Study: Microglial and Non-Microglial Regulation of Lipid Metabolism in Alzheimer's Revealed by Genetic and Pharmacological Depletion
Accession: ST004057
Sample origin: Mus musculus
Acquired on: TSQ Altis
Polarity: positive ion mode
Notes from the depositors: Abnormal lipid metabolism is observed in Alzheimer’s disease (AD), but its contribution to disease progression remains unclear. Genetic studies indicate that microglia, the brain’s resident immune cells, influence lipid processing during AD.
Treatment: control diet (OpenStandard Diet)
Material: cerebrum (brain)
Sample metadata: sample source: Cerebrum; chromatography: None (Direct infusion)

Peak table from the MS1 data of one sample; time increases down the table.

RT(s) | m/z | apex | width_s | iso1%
301 | 684.0 | 1.9e5 | 245 | -
301 | 995.7 | 1.7e5 | 247 | 80
301 | 721.9 | 1.7e5 | 248 | -
301 | 932.0 | 1.7e5 | 256 | -
301 | 935.7 | 1.7e5 | 257 | 87
301 | 992.6 | 1.4e5 | 255 | -
301 | 940.8 | 1.3e5 | 258 | -
302 | 680.4 | 7.9e6 | 274 | 43
302 | 769.6 | 8.0e5 | 272 | -
302 | 679.5 | 7.4e5 | 244 | -
302 | 754.5 | 6.4e5 | 276 | 75
302 | 753.6 | 4.7e5 | 270 | -
302 | 841.6 | 4.7e5 | 268 | -
302 | 966.8 | 2.9e5 | 2 | 81
302 | 820.6 | 2.7e5 | 285 | -
302 | 672.9 | 2.4e5 | 250 | 60
302 | 819.6 | 2.4e5 | 266 | -
302 | 846.6 | 2.4e5 | 264 | -
302 | 845.7 | 2.3e5 | 255 | -
302 | 853.6 | 2.2e5 | 244 | -
302 | 839.6 | 2.1e5 | 256 | -
302 | 711.1 | 2.0e5 | 274 | -
302 | 972.2 | 1.8e5 | 244 | 87
302 | 600.3 | 1.7e5 | 258 | -
302 | 971.0 | 1.6e5 | 247 | -
302 | 976.6 | 1.6e5 | 245 | -
302 | 651.3 | 1.5e5 | 243 | -
302 | 678.3 | 1.5e5 | 252 | -
302 | 978.3 | 1.4e5 | 266 | -
302 | 676.8 | 1.4e5 | 6 | -
302 | 900.6 | 1.4e5 | 256 | -
302 | 975.5 | 1.4e5 | 248 | -
302 | 727.4 | 1.4e5 | 256 | -
302 | 728.6 | 1.4e5 | 248 | -
302 | 677.7 | 1.3e5 | 253 | -
302 | 891.8 | 1.2e5 | 252 | -
302 | 909.6 | 1.2e5 | 257 | -
303 | 756.5 | 7.7e5 | 3 | -
303 | 723.5 | 4.4e5 | 255 | -
303 | 722.5 | 3.3e5 | 273 | -
303 | 879.6 | 2.6e5 | 3 | 76
303 | 725.5 | 2.3e5 | 274 | -
303 | 844.7 | 1.7e5 | 252 | -
303 | 899.7 | 1.5e5 | 246 | -
303 | 637.0 | 1.4e5 | 253 | -
303 | 669.2 | 1.4e5 | 258 | -
303 | 870.5 | 1.4e5 | 273 | -
303 | 707.2 | 1.3e5 | 247 | -
303 | 638.8 | 1.2e5 | 249 | -
304 | 790.6 | 1.1e6 | 257 | 61
304 | 814.6 | 6.6e5 | 276 | -
304 | 746.6 | 2.8e5 | 250 | -
304 | 914.0 | 1.9e5 | 10 | -
304 | 719.0 | 1.5e5 | 252 | -
304 | 858.6 | 1.4e5 | 29 | -
304 | 688.2 | 1.4e5 | 249 | -
304 | 673.3 | 1.4e5 | 255 | -
304 | 652.6 | 1.4e5 | 5 | -
304 | 924.6 | 1.2e5 | 249 | -
305 | 812.5 | 1.1e6 | 285 | -
305 | 793.6 | 5.5e5 | 268 | -
305 | 730.4 | 4.2e5 | 3 | -
305 | 818.6 | 4.1e5 | 284 | -
305 | 692.5 | 3.2e5 | 37 | -
305 | 700.3 | 3.0e5 | 15 | -
305 | 744.4 | 1.9e5 | 8 | -
305 | 675.2 | 1.8e5 | 7 | -
305 | 616.8 | 1.8e5 | 5 | -
305 | 810.0 | 1.7e5 | 6 | -
305 | 708.6 | 1.6e5 | 34 | -
305 | 892.7 | 1.6e5 | 268 | -
305 | 729.6 | 1.6e5 | 264 | -
305 | 899.4 | 1.5e5 | 257 | -
305 | 826.4 | 1.5e5 | 6 | 67
305 | 881.0 | 1.5e5 | 22 | 80
305 | 864.7 | 1.4e5 | 255 | -
305 | 709.5 | 1.3e5 | 265 | -
305 | 613.4 | 1.3e5 | 252 | -
305 | 866.4 | 1.3e5 | 253 | 79
305 | 916.6 | 1.3e5 | 246 | -
305 | 921.0 | 1.2e5 | 252 | 80
305 | 930.2 | 1.2e5 | 265 | -
305 | 891.2 | 1.2e5 | 256 | -
305 | 801.6 | 7.2e5 | 3 | -
305 | 802.5 | 6.7e5 | 6 | 53
305 | 808.2 | 2.2e5 | 248 | -
305 | 854.4 | 2.1e5 | 252 | 73
305 | 824.7 | 2.1e5 | 261 | -
305 | 955.0 | 1.7e5 | 6 | -
305 | 701.9 | 1.6e5 | 5 | -
305 | 851.5 | 1.6e5 | 259 | -
305 | 871.6 | 1.5e5 | 276 | -
305 | 733.5 | 1.5e5 | 262 | -
305 | 834.1 | 1.4e5 | 6 | -
305 | 844.3 | 1.4e5 | 18 | -
305 | 626.8 | 1.2e5 | 251 | -
305 | 874.4 | 1.2e5 | 249 | -
305 | 663.9 | 1.2e5 | 14 | -
306 | 696.4 | 1.6e6 | 3 | 33
306 | 695.5 | 8.3e5 | 3 | -
306 | 752.6 | 3.8e5 | 270 | -
306 | 872.7 | 3.0e5 | 3 | -
306 | 702.6 | 2.6e5 | 5 | -
306 | 705.5 | 2.2e5 | 7 | -
306 | 811.0 | 2.0e5 | 6 | -
306 | 704.0 | 1.9e5 | 6 | -
306 | 706.4 | 1.8e5 | 258 | -
306 | 707.7 | 1.8e5 | 10 | -
306 | 601.3 | 1.6e5 | 250 | -
306 | 871.1 | 1.6e5 | 250 | -
306 | 645.7 | 1.4e5 | 6 | -
306 | 617.4 | 1.4e5 | 263 | -
306 | 629.1 | 1.2e5 | 252 | -
306 | 688.9 | 1.2e5 | 28 | -
307 | 738.5 | 1.1e6 | 7 | 69
307 | 764.5 | 5.6e5 | 287 | -
307 | 772.5 | 3.3e5 | 258 | -
307 | 797.6 | 2.6e5 | 257 | -
307 | 651.0 | 1.5e5 | 10 | -
307 | 921.5 | 1.5e5 | 6 | -
307 | 698.8 | 1.5e5 | 9 | -
307 | 859.3 | 1.5e5 | 271 | -
307 | 933.9 | 1.4e5 | 270 | -
307 | 878.2 | 1.3e5 | 6 | -
307 | 667.4 | 1.3e5 | 270 | -
308 | 777.6 | 3.6e5 | 22 | -
308 | 787.6 | 3.0e5 | 256 | -
308 | 852.5 | 2.4e5 | 10 | -
308 | 711.8 | 2.1e5 | 7 | -
308 | 731.0 | 1.8e5 | 251 | -
308 | 605.4 | 1.8e5 | 259 | -
308 | 653.4 | 1.8e5 | 255 | -
308 | 712.5 | 1.6e5 | 261 | 62
308 | 717.1 | 1.6e5 | 8 | -
308 | 903.7 | 1.6e5 | 249 | -
308 | 717.9 | 1.5e5 | 272 | -
308 | 639.2 | 1.4e5 | 30 | -
308 | 902.5 | 1.4e5 | 249 | 80
308 | 958.8 | 1.3e5 | 257 | -
308 | 615.9 | 1.2e5 | 38 | -
308 | 917.6 | 1.2e5 | 249 | -
308 | 989.4 | 1.2e5 | 12 | 77
308 | 949.8 | 1.2e5 | 20 | -
308 | 947.8 | 1.2e5 | 18 | -
308 | 878.6 | 1.2e5 | 259 | -
309 | 778.6 | 6.0e5 | 9 | -
309 | 759.6 | 2.8e5 | 280 | -
309 | 964.0 | 2.5e5 | 4 | 50
309 | 821.6 | 1.8e5 | 261 | -
309 | 895.3 | 1.4e5 | 21 | -
309 | 720.9 | 1.4e5 | 11 | -
309 | 670.9 | 1.3e5 | 10 | -
309 | 650.3 | 1.3e5 | 255 | -
309 | 998.7 | 1.3e5 | 264 | -
309 | 728.2 | 1.3e5 | 256 | -
309 | 726.2 | 1.3e5 | 256 | -
309 | 691.7 | 1.2e5 | 10 | -
309 | 985.5 | 1.2e5 | 253 | -
309 | 884.3 | 1.2e5 | 261 | -
309 | 780.6 | 1.1e6 | 16 | 66
309 | 792.6 | 9.2e5 | 274 | -
309 | 817.6 | 7.1e5 | 279 | -
309 | 777.9 | 3.3e5 | 14 | -
309 | 747.0 | 2.7e5 | 256 | -
309 | 898.0 | 2.2e5 | 252 | 64
309 | 745.6 | 1.7e5 | 10 | -
309 | 889.9 | 1.5e5 | 253 | -
309 | 928.9 | 1.4e5 | 31 | -
309 | 887.7 | 1.3e5 | 11 | 90
309 | 633.1 | 1.3e5 | 11 | -
309 | 885.5 | 1.3e5 | 259 | -
309 | 670.4 | 1.3e5 | 283 | -
310 | 840.6 | 1.2e6 | 260 | -
310 | 804.5 | 4.5e5 | 269 | -
310 | 700.5 | 2.5e5 | 15 | -
310 | 710.4 | 2.1e5 | 265 | -
310 | 979.3 | 1.6e5 | 13 | 65
310 | 896.7 | 1.5e5 | 258 | -
310 | 699.4 | 1.4e5 | 18 | -
310 | 831.1 | 1.4e5 | 255 | -
310 | 847.6 | 1.4e5 | 255 | -
310 | 922.7 | 1.4e5 | 14 | 90
310 | 915.8 | 1.3e5 | 265 | -
310 | 698.0 | 1.3e5 | 10 | -
310 | 934.5 | 1.3e5 | 261 | -
310 | 861.4 | 1.2e5 | 253 | -
310 | 874.9 | 1.2e5 | 9 | -
310 | 729.1 | 1.2e5 | 20 | -
310 | 959.3 | 1.2e5 | 13 | -
311 | 741.6 | 1.2e6 | 290 | -
311 | 751.5 | 3.9e5 | 8 | -
311 | 750.6 | 3.6e5 | 253 | -
311 | 637.4 | 1.9e5 | 42 | -
311 | 829.5 | 1.7e5 | 279 | -
311 | 981.6 | 1.5e5 | 10 | 69
311 | 721.6 | 1.3e5 | 25 | -
311 | 657.1 | 1.3e5 | 264 | -
311 | 649.6 | 1.2e5 | 14 | -
311 | 876.5 | 1.2e5 | 277 | -
311 | 615.4 | 1.2e5 | 270 | -
